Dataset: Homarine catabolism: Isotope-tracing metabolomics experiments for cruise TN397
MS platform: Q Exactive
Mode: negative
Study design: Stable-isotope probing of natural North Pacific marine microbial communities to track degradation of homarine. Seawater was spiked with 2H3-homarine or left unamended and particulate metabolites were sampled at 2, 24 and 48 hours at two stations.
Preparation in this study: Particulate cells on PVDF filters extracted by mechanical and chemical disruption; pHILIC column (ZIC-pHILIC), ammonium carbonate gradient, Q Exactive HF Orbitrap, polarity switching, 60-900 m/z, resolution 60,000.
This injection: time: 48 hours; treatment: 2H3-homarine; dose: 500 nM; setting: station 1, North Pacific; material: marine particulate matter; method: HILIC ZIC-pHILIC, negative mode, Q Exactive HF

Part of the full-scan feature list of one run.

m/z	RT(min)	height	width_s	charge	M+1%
96.0443	6.50	1.1e5	5	-	-
101.0345	6.50	1.0e5	7	-	-
187.0732	6.50	9.7e4	22	-	-
68.0242	6.50	8.6e4	25	-	-
87.0188	6.50	8.6e4	16	-	-
115.0026	6.50	5.7e4	6	-	-
84.0080	6.52	2.4e5	62	-	-
61.0270	6.52	8.4e4	10	-	-
77.9685	6.52	6.5e4	41	-	-
228.0697	6.52	5.8e4	6	-	-
157.0114	6.52	5.4e4	7	-	-
191.0569	6.53	1.4e5	9	-	-
176.0823	6.53	1.1e5	15	-	-
207.0885	6.53	1.0e5	11	-	-
211.0735	6.53	8.6e4	10	-	-
199.0619	6.53	7.6e4	13	-	-
131.0434	6.53	7.3e4	16	-	-
165.0409	6.53	6.3e4	19	-	-
215.0095	6.53	5.4e4	18	-	-
226.1096	6.53	4.6e4	10	-	-
79.9562	6.55	5.3e4	29	-	-
87.0440	6.56	4.3e5	37	-	-
93.0083	6.58	4.7e5	10	-	-
149.0460	6.58	4.2e5	5	-	-
65.9974	6.58	3.7e5	16	-	-
189.0777	6.58	3.6e5	10	-	-
198.0781	6.58	3.0e5	5	-	-
108.0386	6.58	2.9e5	5	-	-
200.0938	6.58	2.9e5	5	-	-
162.0778	6.58	2.8e5	5	-	-
119.0241	6.58	2.7e5	5	-	-
116.0244	6.58	2.5e5	21	-	-
190.0729	6.58	2.4e5	5	-	-
152.0458	6.58	2.2e5	5	-	-
117.0198	6.58	2.0e5	4	-	-
173.0462	6.58	1.9e5	14	-	-
191.0933	6.58	1.8e5	4	-	-
187.0620	6.58	1.7e5	22	-	-
96.0080	6.58	1.6e5	7	-	-
227.1048	6.58	1.6e5	8	-	-
123.0190	6.58	1.5e5	10	-	-
228.0890	6.58	1.4e5	9	-	-
188.0573	6.58	1.3e5	11	-	-
239.1054	6.58	1.3e5	10	-	-
158.0716	6.58	1.2e5	9	-	-
199.0734	6.58	1.2e5	26	-	-
110.0237	6.58	1.1e5	8	-	-
156.0559	6.58	1.1e5	11	-	-
83.0433	6.58	9.2e4	14	-	-
170.0466	6.58	9.0e4	6	-	-
169.0513	6.58	8.9e4	15	-	-
123.0302	6.58	8.0e4	14	-	-
137.0711	6.58	7.7e4	12	-	-
119.0349	6.58	7.7e4	10	-	-
124.0587	6.58	7.5e4	12	-	-
151.0698	6.58	7.4e4	7	-	-
177.0411	6.58	7.2e4	8	-	-
78.9177	6.58	6.9e4	29	-	-
243.0624	6.58	6.6e4	18	-	-
164.0652	6.58	5.4e4	19	-	-
113.0346	6.59	1.8e5	9	-	-
158.0463	6.59	1.8e5	4	-	-
137.0347	6.59	1.5e5	11	-	-
109.0509	6.59	1.3e5	5	-	-
76.9869	6.61	3.9e5	5	-	-
117.0546	6.62	4.2e4	18	-	-
213.0736	6.64	7.6e4	6	-	-
248.7665	6.64	6.0e4	15	-	-
76.0028	6.67	1.1e5	14	-	-
214.0809	6.67	1.0e5	11	-	-
73.0157	6.67	8.4e4	27	-	-
117.0197	6.67	7.8e4	5	-	-
117.0910	6.67	5.7e4	23	-	-
157.0114	6.68	4.3e4	5	-	-
78.9657	6.70	6.2e4	61	-	-
238.1275	6.70	4.4e4	17	-	-
230.1047	6.72	4.9e4	9	-	-
129.0296	6.75	4.1e4	16	-	-
228.0696	6.75	4.1e4	17	-	-
110.0713	6.78	8.3e4	6	-	-
241.0845	6.78	5.6e4	8	-	-
80.0106	6.78	4.9e4	66	-	-
229.0844	6.78	4.7e4	9	-	-
131.0605	6.78	4.4e4	9	-	-
160.0621	6.79	2.1e5	7	-	-
112.0396	6.79	1.7e5	6	-	-
200.0937	6.79	1.7e5	5	-	-
202.0732	6.79	1.7e5	5	-	-
112.0506	6.79	1.5e5	5	-	-
225.0891	6.79	1.4e5	4	-	-
108.0322	6.79	6.7e4	7	-	-
155.0354	6.79	6.2e4	17	-	-
99.0553	6.79	6.0e4	17	-	-
205.0729	6.79	5.8e4	10	-	-
154.0614	6.79	5.4e4	5	-	-
147.0556	6.79	5.1e4	17	-	-
134.0544	6.79	4.6e4	13	-	-
61.0099	6.81	4.7e4	8	-	-
131.0354	6.85	4.1e5	12	-	-
111.0553	6.85	2.5e5	43	-	-
